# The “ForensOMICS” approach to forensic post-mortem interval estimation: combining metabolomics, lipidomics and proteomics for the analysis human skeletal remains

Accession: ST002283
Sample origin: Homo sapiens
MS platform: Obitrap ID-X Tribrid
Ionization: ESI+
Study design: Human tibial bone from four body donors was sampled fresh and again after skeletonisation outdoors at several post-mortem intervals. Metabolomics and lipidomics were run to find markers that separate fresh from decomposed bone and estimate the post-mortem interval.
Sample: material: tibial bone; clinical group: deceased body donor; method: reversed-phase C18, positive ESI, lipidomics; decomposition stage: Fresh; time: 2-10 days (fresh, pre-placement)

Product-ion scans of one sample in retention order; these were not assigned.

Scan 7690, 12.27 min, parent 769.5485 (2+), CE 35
        MZ         RA
 1213.8895        108
 1168.8467         98
  987.5901         97
  769.5490         98
  761.5338        119
  341.3428        148
  322.2409         97
  265.2932         89
  230.5904         89
  229.6515        120
  221.1389        301
  199.1254        116
  177.1123        424
  175.0968         98
  173.4628        482
  161.1174        100
  159.1020         90
  147.3769        105
  147.3574        282
  147.3477        122
  133.0860        999
  131.0705         90

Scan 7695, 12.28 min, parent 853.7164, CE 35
        MZ         RA
  853.7255        999
  404.8677         61
  114.8586         40
   97.0599         32
   92.0322         31

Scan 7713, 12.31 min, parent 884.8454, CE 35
        MZ         RA
  866.8323        675
  612.6115        229
  610.5957        139
  587.5070        118
  584.5798        242
  561.5917        105
  334.6624         94
  322.0889         99
  299.7142        124
  285.1613         91
  264.2689        990
  262.2532        999
  240.2224         93
  236.8699         89
  227.9513        122
  227.2007        163
  222.0057         90
  209.1117        100
  153.0855         86
  144.9554         70
  123.1079         75
  119.8381         69

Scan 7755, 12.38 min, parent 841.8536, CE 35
        MZ         RA
  830.5698        606
  698.3315        621
  459.7242        557
  393.6523        667
  227.2005        999
  185.7942        554
  162.9953        490
  127.0183        453
  115.0609        383
  109.9764        352
   97.9040        300

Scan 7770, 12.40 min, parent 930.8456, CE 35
        MZ         RA
  487.2705        214
  485.0387        196
  421.4279        230
  387.4295        196
  292.3057        196
  238.9499        199
  212.8786        195
  168.9549        173
  166.2028        188
  100.1121        999

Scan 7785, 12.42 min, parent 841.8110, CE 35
        MZ         RA
  770.6342        999
  559.2406        748
  473.4831        832
  383.2474        801
  379.1922        907
  273.0219        926
  249.1775        708
  227.2020        719
  226.1741        699
  132.0773        554
  102.9941        463
   89.0597        739

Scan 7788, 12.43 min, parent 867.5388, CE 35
        MZ         RA
  787.0934        762
  618.3245        747
  544.7470        999
  515.0456        777
  385.8051        741
  308.2609        712
  270.2020        930
  235.2172        698
  120.0082        574
  102.9430        401

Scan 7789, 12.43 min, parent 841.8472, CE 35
        MZ         RA
  770.7958        907
  746.4969        829
  347.7072        825
  308.2513        754
  210.8321        699
  170.9158        768
  170.9068        842
  170.8985        721
  166.9299        639
  134.9949        634
  133.0861        999
  117.9145        568
  108.8783        539

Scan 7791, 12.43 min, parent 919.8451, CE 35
        MZ         RA
  440.8875        999
  326.3002        875
  262.7491        914
  236.0874        892
  121.0049        586
  115.1230        785
  107.9193        490
  102.8719        641
   94.9808        422

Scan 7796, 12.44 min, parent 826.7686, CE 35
        MZ         RA
  607.4881         89
  604.6651         76
  581.5316        350
  580.5303        520
  579.5271        294
  553.5032        590
  552.4993        999
  551.4956        757
  550.4922        291
  527.4858        323
  526.4825        501
  525.4798        560
  524.4774        178
  455.3936         74
  289.3038         70
  249.8402         63
  172.1512         63
  171.8725         65
  169.0318         59
  164.9880         54
  125.9877         55
   95.0855        117

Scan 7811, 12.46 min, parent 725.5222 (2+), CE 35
        MZ         RA
 1125.8297         84
  988.5911         95
  833.9561         64
  749.5832         63
  694.4965         63
  683.4501         70
  572.4321         72
  508.9822         78
  377.8078         64
  307.7115         62
  296.6499         66
  279.5989         65
  255.6437         57
  221.1386        148
  204.7392         58
  193.5243         57
  182.2350         54
  177.1124        341
  173.4612        999
  162.5674         66
  133.0860        664
  131.0709         51

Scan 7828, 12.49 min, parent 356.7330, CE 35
        MZ         RA
  266.6074        146
  247.3322        143
  227.1286        196
  189.5772        145
  173.4665        303
  173.4573        999
  147.3722        185
  147.3626        455
  147.3524        446
  147.3423        203
  147.3336        159
  121.0651        184
  120.6798        151
  109.3006        145
  107.5915        149
  102.5378        148
   62.8033        137

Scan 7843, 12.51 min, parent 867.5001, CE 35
        MZ         RA
  513.0436        908
  349.1965        999
  330.2170        945
  321.7571        980
  315.7033        935
  282.9264        834
  202.1283        791
  176.2016        832
  138.1328        819
  107.9604        606
  103.8920        489
  100.0493        543

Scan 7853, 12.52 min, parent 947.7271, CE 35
        MZ         RA
  879.7419        999

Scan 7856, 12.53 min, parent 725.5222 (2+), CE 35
        MZ         RA
 1260.3175         86
 1213.8707        130
 1170.8596         96
 1093.6826        100
 1037.7789         96
  917.5754         96
  789.4846         78
  717.5140         94
  353.2188         82
  342.3474         86
  341.3412        129
  309.1908        123
  265.1652        101
  221.6415         80
  221.1388        258
  199.1252        180
  177.1124        443
  175.0966        101
  173.4626        999
  134.0893        132
  133.0860        917
  131.0706        120

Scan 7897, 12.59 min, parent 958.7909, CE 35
        MZ         RA
  958.7916        999
  611.8203         92
  310.1174         84
  309.8909         88
  306.6681         82
  116.9579         52
  115.0127         56
  102.8915         47

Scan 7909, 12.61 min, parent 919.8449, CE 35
        MZ         RA
  885.0366        999
  437.4688        905
  343.2896        907
  311.7357        800
  256.0796        870
  212.1891        875
  211.7564        844
  172.1060        688
  160.0565        719
  113.9223        624
  110.9438        578

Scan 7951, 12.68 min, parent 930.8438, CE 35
        MZ         RA
  657.5641        906
  631.5496        889
  580.5308        774
  579.5253        999
  330.8073        425
  259.9479        365
  251.7766        416
  160.9052        314

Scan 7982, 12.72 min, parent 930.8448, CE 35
        MZ         RA
  901.6978        799
  603.5328        999
  295.0816        710
  263.1606        656
  232.8879        629
  176.9990        595
  174.8508        584
  152.0514        511
  115.8563        458

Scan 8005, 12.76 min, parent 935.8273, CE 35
        MZ         RA
  868.7416        999
  628.3765        833
  599.0259        945
  548.4704        851
  535.2250        935
  377.7143        722
  345.7109        769
  264.2692        708
  194.9826        677
  162.9557        591
  152.8588        536
  133.0860        769
   96.8765        407

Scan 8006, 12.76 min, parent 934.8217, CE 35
        MZ         RA
  852.8441        117
  804.7513        112
  745.5374        102
  742.2648        129
  734.1228        119
  651.5378        366
  649.5188        110
  589.5563        999
  535.5508        112
  375.7306        103
  315.9587         90
  306.1857         92
  168.0297         82
  160.8470         76
  142.0144         80
  108.9113         61
   95.0855         66

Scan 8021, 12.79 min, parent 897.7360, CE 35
        MZ         RA
  897.7345        999
  771.5281         97
  729.4611         99
  598.5943        118
  550.5297        123
  469.3668        558
  460.1946        101
  325.7810        105
  311.8417         96
  223.2825         96
  221.9953         85
  174.7913         87
  164.9073         96
  117.9611         63
  117.9406         78
  110.8730         67
  101.1023         53
   99.9575         54
   93.0957         42

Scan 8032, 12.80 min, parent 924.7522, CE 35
        MZ         RA
  924.7505        999
  856.7488        184
  694.5020        157
  650.1220        145
  603.0342        157
  577.5170        134
  303.3168        128
  293.0047        126
  279.1252        119
  198.0104        102
  140.0513         94
  133.9839         86
  133.0860        279
  125.1491         87

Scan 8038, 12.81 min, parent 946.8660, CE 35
        MZ         RA
  552.9302        999
  466.9617        829
  436.4696        809
  192.8050        676
  177.1662        587
  160.1606        636
  133.0857        793
  108.0010        519
   97.8758        461

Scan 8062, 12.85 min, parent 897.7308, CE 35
        MZ         RA
  897.7318        999
  568.9252         51
  388.1463         52
  206.1729         38
  195.0917         41
  189.8518         38
  176.1475         38
  129.1023         33
   96.9694         23

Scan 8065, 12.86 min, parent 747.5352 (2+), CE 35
        MZ         RA
 1026.2178         84
  936.7919         73
  749.0385        119
  731.5434        122
  598.4761         66
  299.1471         59
  222.1402         59
  221.1378         85
  211.3291         60
  202.1979         61
  199.6269         65
  177.1125        116
  173.4622        999
  173.4534        153
  170.4025         56
  134.0894         99
  133.0859        206
  131.3589         52

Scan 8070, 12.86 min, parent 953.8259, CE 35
        MZ         RA
  807.5068        723
  767.9053        580
  665.4883        608
  606.5530        608
  551.1645        573
  547.6309        621
  527.7375        529
  485.1805        539
  279.2307        664
  275.7709        561
  246.2999        482
  233.8615        564
  185.7747        539
  133.0859        999
   95.0011        297

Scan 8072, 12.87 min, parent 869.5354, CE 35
        MZ         RA
  750.6243        920
  679.0958        981
  485.5717        955
  423.2885        788
  381.1895        999
  132.8443        679
  125.9197        624
  103.8506        445

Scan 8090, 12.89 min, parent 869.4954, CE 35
        MZ         RA
  533.9028        861
  445.1294        999
  298.1720        816
  268.8456        805
  255.2452        809
  186.8797        933
  169.1493        737
  114.0994        643
   97.9487        532

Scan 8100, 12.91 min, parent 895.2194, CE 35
        MZ         RA
  840.3522        954
  659.1673        762
  646.7473        999
  485.3192        788
  193.1911        587
  115.0522        479
   94.8637        390

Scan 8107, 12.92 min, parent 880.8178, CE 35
        MZ         RA
  607.5490        371
  606.5458        620
  605.5425        356
  604.5393        131
  581.5327        630
  580.5298        999
  579.5265        762
  578.5236        290
  577.5199         58
  135.1169         46
  109.1010         47
   97.1013         41
   96.0889         42
   95.0855         87

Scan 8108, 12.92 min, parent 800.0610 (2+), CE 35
        MZ         RA
 1140.8143         81
 1096.7944        104
  800.0596        463
  535.7073         83
  394.0684         86
  357.3380        148
  314.3157         77
  313.3107        238
  306.4515         77
  299.8629         80
  246.2667         77
  232.2211         86
  229.6524         79
  221.1385        118
  218.2207         73
  202.4731         70
  178.0608         62
  177.1124        384
  173.4633        999
  173.4538        202
  167.3885         66
  133.0860        779

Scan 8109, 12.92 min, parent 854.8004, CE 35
        MZ         RA
  581.5332        591
  580.5298        999
  579.5268        621
  578.5236        245
  555.5179        292
  554.5142        431
  553.5109        343
  552.5052        200
  551.5009         71
  240.2405         41
  109.1011         49
   95.0855         99

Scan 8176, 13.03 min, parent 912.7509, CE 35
        MZ         RA
  912.7589        699
  895.8024        253
  725.9666        195
  663.3858        193
  613.5463        486
  612.5430        461
  591.5640        270
  565.5472        688
  564.5439        999
  563.5379        488
  351.7557        192
  339.2613        185
  294.7388        182
  283.9888        167
  264.2695        342
  261.7819        173
  214.2138        174
  213.2164        176
  144.1185        153
  126.9684        138
   95.0858        147

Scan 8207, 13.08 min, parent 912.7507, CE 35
        MZ         RA
  912.7524        999
  630.9059        130
  485.1578        114
  293.8912        128
  235.8420        106
  235.1137        103
  213.0818        100
  147.8881         90
  105.8607         68
  102.9246         70
   95.9669         63

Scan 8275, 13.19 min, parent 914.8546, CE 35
        MZ         RA
  896.8804        404
  867.6673         49
  632.6349        205
  617.5525        200
  615.5364        323
  614.6258        230
  612.6094         85
  601.5211        406
  383.9018         56
  328.9035         46
  264.2690        999
  135.1172         47
   95.0856         87

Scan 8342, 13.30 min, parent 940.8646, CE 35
        MZ         RA
  794.4432        894
  735.4899        989
  731.6699        903
  579.3321        821
  474.5732        824
  388.2133        926
  355.7420        828
  247.7605        892
  223.0935        999
  201.1406        824
  136.9135        662
  109.9091        482
   98.9232        496

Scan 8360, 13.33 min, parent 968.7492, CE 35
        MZ         RA
  910.7933        999
  883.7723        170
  618.7270        122
  212.7881        110
  189.8361        110
  145.1899         85
  142.1068         79
  133.0860        138
  127.8496         74
  119.9099         60

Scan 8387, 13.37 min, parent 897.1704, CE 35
        MZ         RA
  781.0826        999
  599.5011        784
  284.8461        666
  252.7852        673
  212.9580        678
  199.1456        733
  190.2205        669
  157.1085        678
  136.9950        625
  118.9541        543
  102.9861        472
  102.9340        446
   93.9123        405

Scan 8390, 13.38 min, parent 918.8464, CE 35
        MZ         RA
  619.5623        999
  605.5458        396
  549.3956        323
  535.0114        346
  496.4711        342
  411.8390        301
  401.0151        342
  378.7155        375
  368.1167        366
  298.7711        420
  184.2015        331
  169.9545        274
  137.8508        277
  125.8499        223

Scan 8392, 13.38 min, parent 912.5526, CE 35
        MZ         RA
  889.9834         47
  731.9246         45
  665.4525         45
  653.5515        237
  644.1597         46
  628.5363         63
  627.5328         76
  626.5231        153
  616.8367         50
  616.7686         50
  613.5557        419
  563.5406        999
  419.1862         41
  380.2368         43
  343.3671         41
  339.2902         74
  315.2685        116
  297.2588         72
  203.1797         45
   95.0855         46

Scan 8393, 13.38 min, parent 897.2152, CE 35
        MZ         RA
  740.5889        946
  625.3182        999
  195.1661        790
  186.0565        747
  158.9574        610
  131.0123        619

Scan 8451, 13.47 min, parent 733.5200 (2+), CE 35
        MZ         RA
  902.8065         85
  396.4768         81
  387.7335         87
  331.4812         80
  271.7758         80
  242.7976         70
  213.9646         79
  191.0172         76
  189.1420         73
  185.7016         81
  185.0133         73
  183.6480         79
  182.8134         69
  177.1126        110
  173.4665        404
  173.4569        999
  157.5593         67
  149.1261         69
  134.0900         64
  133.0860        248
  129.9165         66
  126.9994         68

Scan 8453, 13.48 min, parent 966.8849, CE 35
        MZ         RA
  881.7573        999
  716.4912        670
  693.0634        646
  494.9970        859
  461.2576        579
  451.4188        692
  258.9502        680
  247.8506        698
  227.9536        545
  198.9663        531
  186.1733        551
  182.0065        523
  133.0865        912
  109.9326        381

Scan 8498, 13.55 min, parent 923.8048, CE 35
        MZ         RA
  923.8044        999
  798.5645         57
  667.4556         58
  525.9291         58
  468.1296         55
  421.8674         48
  315.0954         48
  177.1122         51
  156.8431         36
  134.1718         35
  133.0859        167
  101.9181         31

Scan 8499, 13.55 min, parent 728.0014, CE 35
        MZ         RA
  484.4870        499
  237.1586        410
  133.0866        602
   89.0601        999
   86.9812        448

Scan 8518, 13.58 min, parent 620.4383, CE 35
        MZ         RA
  620.4420        999
  607.9921        268
  603.4066        549
  507.8015        252
  392.8825        258
  277.2171        464
  265.9331        231
  245.9523        263
  183.0616        246
  173.0366        271
  147.0799        334
  133.0860        731
  108.1365        241
   89.0597        713

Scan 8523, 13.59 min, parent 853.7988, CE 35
        MZ         RA
  577.7352        854
  573.0133        943
  518.4946        999
  400.8905        794
  361.7352        788
  353.2306        774
  319.1612        914
  282.7393        856
  224.9162        770
  191.8665        673
  112.8807        572
   99.8815        398

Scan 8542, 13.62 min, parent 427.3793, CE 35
        MZ         RA
  394.4168         59
  257.6705         63
  211.8448         51
  173.4613        999
  160.6400         60
  148.7320         47
  120.4785         50
  118.7954         51
  113.1867         53
  102.6630         57
   69.1024         46
   66.2152         55
   65.4810         56

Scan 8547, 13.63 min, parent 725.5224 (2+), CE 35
        MZ         RA
  727.0276        113
  412.9580         60
  383.9318         60
  342.3452         56
  329.0995         66
  297.4046         57
  277.1646         63
  177.1120        185
  173.4599        999
  171.3967         50
  168.2036         54
  167.7913         63
  158.8285         49
  145.3383         46
  134.0892         76
  133.0859        399
  131.0703         56

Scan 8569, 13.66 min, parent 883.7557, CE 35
        MZ         RA
  883.7614        999
  490.9929        133
  382.9744        120
  357.0612        126
  256.2424        111
  239.8266        136
  151.0660         85
  134.9165         83
  104.9338         70

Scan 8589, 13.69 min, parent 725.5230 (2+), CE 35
        MZ         RA
 1258.9296        161
 1214.9108        169
  908.0478        146
  727.0291        230
  712.6309        163
  618.1424        147
  534.8591        139
  385.8122        145
  353.9200        125
  235.9962        119
  187.8114        136
  177.1125        211
  173.4580        848
  151.0126        138
  147.4035        119
  147.3746        155
  147.3640        197
  147.3546        392
  147.3446        175
  147.3364        150
  134.0893        178
  133.0860        999

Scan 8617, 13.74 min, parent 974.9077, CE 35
        MZ         RA
  967.0784        917
  714.3546        999
  690.0623        994
  607.1381        801
  429.4573        818
  359.8001        697
  294.8747        719
  135.0334        546
  108.0432        447
  104.0473        537

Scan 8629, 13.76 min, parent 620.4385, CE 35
        MZ         RA
  620.4417        999
  603.4125        338
  278.8734        164
  277.2167        348
  239.1496        218
  227.2019        279
  216.9071        153
  159.0821        142
  133.0862        543
   89.0598        555
   83.0521        162

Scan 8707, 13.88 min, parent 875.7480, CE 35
        MZ         RA
  700.1121         43
  667.6782         42
  604.5380        101
  603.5344         52
  602.5225        172
  601.5189         64
  598.8824         43
  578.5230        214
  577.5197        123
  576.5072        477
  575.5041        254
  429.3738        667
  311.8232         40
  205.1227         44
  165.0910        999
  123.1170         43
  109.1012         45
   95.0854         82

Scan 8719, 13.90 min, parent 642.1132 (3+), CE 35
        MZ         RA
 1702.2496         97
 1083.5839         89
  624.5150        104
  457.6137        102
  430.4306         96
  415.2532        166
  358.0088         91
  241.2173        139
  234.5493         80
  219.1492         72
  199.1390         80
  179.8583         83
  177.1126        158
  173.4600        999

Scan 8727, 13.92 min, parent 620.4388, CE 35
        MZ         RA
  620.4413        999
  603.4130        631
  596.3521        242
  578.7058        214
  475.3882        233
  463.7081        271
  378.1854        230
  277.2165        495
  233.1907        286
  227.2007        291
  181.8528        210
  133.0861        714
  121.0650        246
   89.0598        752

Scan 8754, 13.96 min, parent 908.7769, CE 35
        MZ         RA
  908.7780        747
  663.2004        162
  635.5908        234
  608.5704        317
  607.5608        999
  606.5532        521
  579.5386        255
  353.2570        170
  295.7352        134
  241.2192        155
  143.1853        106
  107.8988        104
   96.1008         80
   95.0855        135

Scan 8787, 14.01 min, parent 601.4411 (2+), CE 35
        MZ         RA
  974.8196        166
  646.7669        166
  585.4522        282
  500.3391        151
  457.4799        172
  447.5949        159
  417.2590        238
  416.2583        259
  265.2640        140
  254.0024        152
  191.8533        167
  178.1154        144
  177.1128        297
  173.4586        999
  147.3981        147
  147.3797        156
  147.3711        185
  147.3602        474
  147.3506        275
  147.3399        186
  147.3307        146
  133.0860        567

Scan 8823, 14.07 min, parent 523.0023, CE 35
        MZ         RA
  292.9563        587
   89.0598        999

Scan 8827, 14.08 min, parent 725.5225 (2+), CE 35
        MZ         RA
  718.5151        162
  708.5084        130
  508.3922        137
  486.4949        145
  399.8747        144
  399.8459        123
  377.1765        157
  270.6898        167
  246.7437        126
  238.8388        133
  221.6400        128
  193.2096        126
  177.1123        407
  173.4674        243
  173.4581        874
  161.1176        145
  147.3628        366
  147.3524        345
  147.3427        157
  147.3332        179
  147.3237        125
  133.0859        999

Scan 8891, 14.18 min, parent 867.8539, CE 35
        MZ         RA
  704.5580        837
  567.5651        999
  380.2924        720
  374.3580        691
  175.0563        640
  108.8908        381

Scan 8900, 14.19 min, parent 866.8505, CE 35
        MZ         RA
  723.3887        288
  687.2748        269
  593.5773        751
  592.5795        470
  579.5283        463
  567.5620        999
  566.5602        740
  565.5538        338
  416.4075        248
  274.7485        249
  219.2519        216
  217.9614        249
  104.0400        134
   99.8703        120
   95.0857        156
